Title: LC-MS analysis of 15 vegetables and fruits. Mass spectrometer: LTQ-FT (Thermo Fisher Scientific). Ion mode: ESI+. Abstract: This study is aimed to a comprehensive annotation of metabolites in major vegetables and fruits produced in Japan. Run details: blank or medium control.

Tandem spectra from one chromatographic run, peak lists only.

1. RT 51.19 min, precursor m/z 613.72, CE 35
176.94 46
265.13 39
280.18 16
292.25 50
307.44 26
308.47 42
310.15 19
311.05 34
349.45 93
398.15 33
413.60 53
415.17 33
425.54 27
455.22 81
473.73 35
493.25 61
517.36 38
535.22 30
538.55 26
558.18 32
568.56 31
572.98 38
577.60 44
589.29 51
594.53 75
595.27 100
596.13 48
613.39 33

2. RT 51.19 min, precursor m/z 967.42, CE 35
686.86 19
908.45 93
923.36 100
949.00 48
967.06 63

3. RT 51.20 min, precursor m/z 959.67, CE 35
309.16 15
316.16 10
633.66 16
733.75 36
863.51 64
880.73 37
902.01 25
916.08 29
937.62 100
940.66 90

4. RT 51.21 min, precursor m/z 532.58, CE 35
210.24 5
253.91 7
282.29 100
283.28 12
294.19 9
295.25 20
307.65 12
316.11 6
334.47 4
382.13 5
401.23 9
458.53 15
461.72 7
465.39 5
468.28 4
473.17 4
488.23 5
489.47 6
496.75 6
497.38 6
513.98 35
514.67 16
515.30 33
532.65 9

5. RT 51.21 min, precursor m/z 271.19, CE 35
146.95 15
161.08 6
171.06 6
197.23 4
209.03 4
211.07 12
215.05 5
225.16 7
229.13 11
253.13 100
271.16 4

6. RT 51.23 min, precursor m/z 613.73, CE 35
215.07 19
219.17 12
220.85 15
249.32 18
305.53 25
307.34 37
309.21 40
319.54 16
329.50 23
349.38 55
353.31 17
378.51 28
381.28 12
397.03 37
415.40 100
454.95 30
475.49 15
511.16 13
529.63 14
550.61 25
566.84 57
567.52 10
568.19 40
577.12 17
583.81 13
593.95 21
595.33 80
613.51 13

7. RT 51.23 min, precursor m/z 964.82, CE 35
918.16 17
931.72 29
944.13 100
964.70 56

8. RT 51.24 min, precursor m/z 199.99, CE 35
158.86 100
182.08 6

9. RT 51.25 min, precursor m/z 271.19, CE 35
146.96 19
148.96 4
156.97 4
175.21 6
201.19 4
211.08 11
229.08 11
234.95 6
243.17 6
253.07 100

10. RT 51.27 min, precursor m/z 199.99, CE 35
158.79 100
182.02 7

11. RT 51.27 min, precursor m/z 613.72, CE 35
198.97 19
226.97 23
237.07 30
261.28 8
306.44 23
307.35 54
327.15 32
345.33 14
349.52 18
353.01 15
364.35 28
387.34 29
397.27 11
424.38 18
455.10 48
540.70 21
542.83 24
544.92 30
551.12 13
555.03 39
571.91 13
578.10 31
589.87 18
595.15 16
596.13 100
605.01 41
606.16 56
613.34 16

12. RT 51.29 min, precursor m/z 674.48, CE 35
221.30 10
229.38 7
283.15 9
373.26 8
374.15 26
428.24 21
440.95 8
447.10 13
449.41 9
459.08 14
466.90 75
522.12 18
529.01 21
550.29 35
586.64 21
617.89 42
618.54 37
620.17 13
627.60 14
635.72 30
638.04 91
638.91 15
646.76 15
656.62 100
657.28 87
664.85 54

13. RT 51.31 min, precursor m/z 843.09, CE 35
313.66 53
350.01 51
437.11 34
440.19 54
795.84 89
796.58 100
812.06 47
822.76 47
843.11 56

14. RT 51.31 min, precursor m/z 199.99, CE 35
97.88 4
158.80 100
182.05 5

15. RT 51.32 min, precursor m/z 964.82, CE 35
799.14 100
802.95 39

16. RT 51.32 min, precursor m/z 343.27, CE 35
325.17 100

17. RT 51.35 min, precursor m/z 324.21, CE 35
268.08 100

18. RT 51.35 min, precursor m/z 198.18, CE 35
66.84 13
68.90 43
70.89 12
71.89 18
78.92 26
80.89 42
82.00 8
82.93 93
84.79 13
85.91 23
92.90 44
94.93 56
96.85 100
99.87 32
106.99 46
109.02 13
110.00 9
110.94 40
114.03 28
120.94 48
122.88 7
123.96 9
124.97 25
128.07 37
135.07 14
156.06 7
163.20 16
180.16 24

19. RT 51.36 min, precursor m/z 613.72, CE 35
236.36 7
283.01 8
305.42 32
306.20 20
307.22 100
309.50 13
310.93 10
335.96 8
349.28 13
358.26 6
371.31 8
397.04 7
418.11 8
427.34 24
455.25 19
505.21 10
519.22 9
539.25 11
547.49 7
552.30 13
557.12 9
567.48 11
569.49 11
572.33 20
585.69 8
595.18 80
596.42 24
597.55 43

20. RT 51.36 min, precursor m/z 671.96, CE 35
288.90 13
308.83 23
397.26 14
406.29 19
422.63 19
455.24 41
485.29 14
568.86 12
608.17 21
625.59 100
626.63 30
627.93 16
630.68 18
634.86 10
635.95 49
652.12 11
653.22 83
655.47 40
656.28 20
663.45 48
671.71 17

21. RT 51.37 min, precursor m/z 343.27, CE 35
307.27 4
325.19 100

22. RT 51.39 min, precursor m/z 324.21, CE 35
268.14 100

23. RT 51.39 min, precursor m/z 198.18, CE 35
66.89 16
68.89 49
71.91 18
78.96 26
80.82 57
82.88 100
84.89 9
85.85 16
92.90 54
94.98 48
96.13 12
97.00 94
99.95 28
106.88 54
108.97 20
110.91 37
113.99 30
120.91 49
123.08 9
123.95 9
125.04 16
128.04 28
134.98 15
142.02 11
156.04 7
163.01 20
180.00 22
181.00 9

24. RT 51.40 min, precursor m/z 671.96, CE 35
219.09 46
221.05 10
265.19 11
278.90 10
308.24 11
309.23 8
323.12 13
346.98 18
395.09 14
396.98 19
455.45 17
463.32 42
472.47 26
563.32 18
565.25 19
635.48 46
636.13 29
653.26 19
653.86 100
655.26 27
656.05 21
671.58 33

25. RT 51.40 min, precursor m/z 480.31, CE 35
140.91 23
198.92 18
228.35 15
252.43 20
256.30 16
308.41 24
318.29 29
333.27 22
336.63 24
349.35 35
375.26 38
395.09 23
414.81 15
417.33 22
418.40 15
421.84 22
426.28 23
434.09 53
435.90 80
437.00 58
438.69 66
445.06 73
449.40 18
451.02 25
461.80 35
463.09 100
470.97 29
472.46 67

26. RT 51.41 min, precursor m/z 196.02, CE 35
88.77 9
94.93 6
133.15 8
134.11 6
138.09 16
139.00 40
151.80 7
154.90 100
168.15 4
175.32 10
178.02 26
178.96 5

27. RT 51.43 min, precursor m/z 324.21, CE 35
268.13 100

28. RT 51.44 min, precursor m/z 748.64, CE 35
314.16 46
325.12 28
363.26 16
550.62 22
631.43 14
635.92 22
646.10 14
673.07 22
674.60 59
705.60 50
711.54 35
712.53 10
722.64 20
726.82 27
729.82 21
730.45 100
731.29 26

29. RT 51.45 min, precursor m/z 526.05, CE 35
176.88 13
204.84 13
221.01 14
235.13 8
265.07 42
279.21 13
309.21 36
327.17 86
341.19 46
355.20 14
365.12 32
366.97 14
394.23 10
413.61 13
430.09 21
438.82 11
461.57 11
465.54 22
467.01 19
479.71 34
481.33 17
489.87 13
494.74 61
497.30 13
498.84 13
501.82 11
507.49 21
508.72 100

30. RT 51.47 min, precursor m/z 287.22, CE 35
95.00 5
119.01 12
134.97 6
137.03 9
148.11 6
148.99 11
159.06 9
163.21 13
173.79 7
174.97 8
177.15 12
189.13 5
199.02 27
205.11 11
211.25 6
216.85 6
224.95 18
227.07 9
231.17 10
244.09 11
245.18 25
245.98 69
251.13 30
259.10 9
268.67 15
269.29 100
270.02 6
278.81 6

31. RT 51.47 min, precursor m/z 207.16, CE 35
88.92 25
133.01 52
144.92 36
150.91 100
165.05 8
165.87 8
179.04 4
189.06 12

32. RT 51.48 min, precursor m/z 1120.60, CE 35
531.78 38
533.78 11
678.95 11
793.60 30
858.12 12
866.80 31
877.88 45
890.23 39
971.55 23
989.74 100
990.43 54
1111.17 12

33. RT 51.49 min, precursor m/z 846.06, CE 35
357.17 43
395.07 87
454.99 79
503.20 31
749.70 80
788.59 100
805.16 53
828.05 51
846.35 26

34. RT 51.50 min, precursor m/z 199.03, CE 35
68.83 46
70.99 11
71.94 23
78.84 16
80.90 43
82.04 16
82.95 71
83.92 15
84.82 10
85.91 19
92.83 41
93.80 14
94.90 45
95.93 10
96.96 76
99.83 26
106.96 37
107.88 9
110.91 69
114.07 31
121.02 52
124.95 13
127.94 14
139.02 12
157.79 100
163.11 25
180.45 15
181.11 58

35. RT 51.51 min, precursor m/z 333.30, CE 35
116.97 34
139.00 12
140.75 34
150.99 6
153.04 6
165.11 5
193.03 100
198.87 31
219.16 4
244.24 5
256.16 5
256.86 14
258.93 5
259.98 5
273.28 5
287.09 48
288.31 5
291.09 9
291.82 11
302.10 5
304.46 12
305.30 13
315.21 51
316.39 5
333.43 8

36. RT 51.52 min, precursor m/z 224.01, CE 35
182.82 100
206.08 5
207.07 10
208.07 5

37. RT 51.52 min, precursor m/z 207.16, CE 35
88.93 24
106.91 4
132.89 56
145.01 32
150.92 100
160.92 4
165.02 5
165.93 9
179.02 7
189.08 16

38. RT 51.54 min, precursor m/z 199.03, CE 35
66.89 19
68.94 42
71.93 21
78.88 24
80.89 50
82.92 88
83.97 16
84.97 16
85.91 23
92.87 36
94.95 46
96.17 21
96.90 94
97.86 21
99.97 33
106.98 47
110.81 88
113.97 35
120.91 47
123.03 18
124.24 17
128.03 46
134.99 17
143.07 17
157.97 100
163.04 22
180.36 22
181.09 40

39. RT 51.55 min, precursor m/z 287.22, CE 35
108.95 5
124.50 5
130.97 4
145.20 5
147.08 5
161.05 5
163.04 5
175.05 8
191.27 8
199.09 11
205.06 4
213.08 9
222.98 4
224.89 8
225.93 5
227.04 5
230.91 5
241.15 11
245.03 6
246.01 44
251.06 5
255.11 12
259.47 6
269.05 100
278.06 4

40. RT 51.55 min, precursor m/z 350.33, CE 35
124.87 4
136.82 6
137.91 5
143.04 5
150.86 12
203.25 5
209.12 4
267.08 7
278.22 4
281.94 7
287.18 10
290.13 6
292.97 7
300.97 14
304.04 8
305.03 15
305.96 8
308.04 6
314.99 23
319.33 6
321.98 5
323.24 6
325.83 4
327.05 8
330.03 5
331.99 25
333.03 100

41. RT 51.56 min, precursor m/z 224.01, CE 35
182.80 100
200.65 5
206.10 4
207.15 14
208.04 7

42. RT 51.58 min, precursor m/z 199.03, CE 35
68.89 37
71.90 18
78.89 22
80.89 39
82.99 91
83.87 14
85.91 23
92.91 37
94.94 40
95.94 31
96.94 100
99.90 31
106.96 48
107.98 15
109.07 16
110.91 73
113.98 34
120.96 49
121.98 15
124.92 16
127.95 26
135.00 26
157.03 20
157.92 83
163.09 27
171.03 17
180.25 14
181.09 61

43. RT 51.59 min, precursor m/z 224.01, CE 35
182.89 100
200.70 8
207.09 8
208.03 6

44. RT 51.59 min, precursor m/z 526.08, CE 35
176.05 10
219.10 11
223.21 30
234.95 19
237.15 14
243.04 33
293.17 21
297.14 23
308.96 22
327.38 78
335.20 28
341.25 13
367.17 43
375.59 18
386.05 14
391.38 22
399.85 13
411.70 23
432.50 34
437.29 19
445.21 17
446.04 10
463.97 20
466.72 31
481.11 12
508.38 100
509.32 51
518.05 13

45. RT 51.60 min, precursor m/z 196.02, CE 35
69.08 5
89.04 6
89.85 12
95.02 5
111.14 7
112.10 5
118.83 4
133.09 5
137.03 12
137.88 20
138.95 79
152.07 7
154.25 7
154.89 100
166.41 5
175.27 29
178.03 24
178.82 10
181.16 8
186.81 14

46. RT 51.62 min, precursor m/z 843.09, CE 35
717.10 54
806.93 100
842.78 30

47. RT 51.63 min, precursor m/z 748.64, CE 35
425.27 46
493.63 9
555.68 29
634.84 8
666.54 15
684.08 26
688.68 65
698.35 67
700.41 100
703.62 12
706.87 16
712.35 14
730.18 68
731.27 9

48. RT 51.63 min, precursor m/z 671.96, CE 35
218.98 18
258.86 29
273.48 18
309.27 16
325.40 21
327.09 43
333.39 19
366.99 12
369.22 32
374.35 32
396.93 17
433.11 55
455.08 36
472.96 7
503.21 18
507.17 12
513.18 12
542.47 10
545.94 42
584.93 34
622.17 34
632.50 28
633.24 9
635.22 43
653.84 20
655.00 100
661.81 40
672.01 31

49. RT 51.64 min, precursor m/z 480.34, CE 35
175.02 35
209.06 23
229.15 17
239.09 21
267.26 8
269.06 21
272.42 23
301.70 10
302.93 11
315.28 9
323.81 17
357.01 27
358.90 9
376.15 20
388.40 11
392.83 12
395.41 8
407.30 17
420.36 28
434.42 21
435.40 21
438.86 29
444.55 81
445.31 14
451.21 16
452.02 27
462.10 100
463.33 65

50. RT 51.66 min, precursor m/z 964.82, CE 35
273.28 49
309.51 39
600.75 52
639.65 32
932.47 19
938.50 25
958.77 100

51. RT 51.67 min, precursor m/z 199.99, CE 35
158.84 100
181.84 8
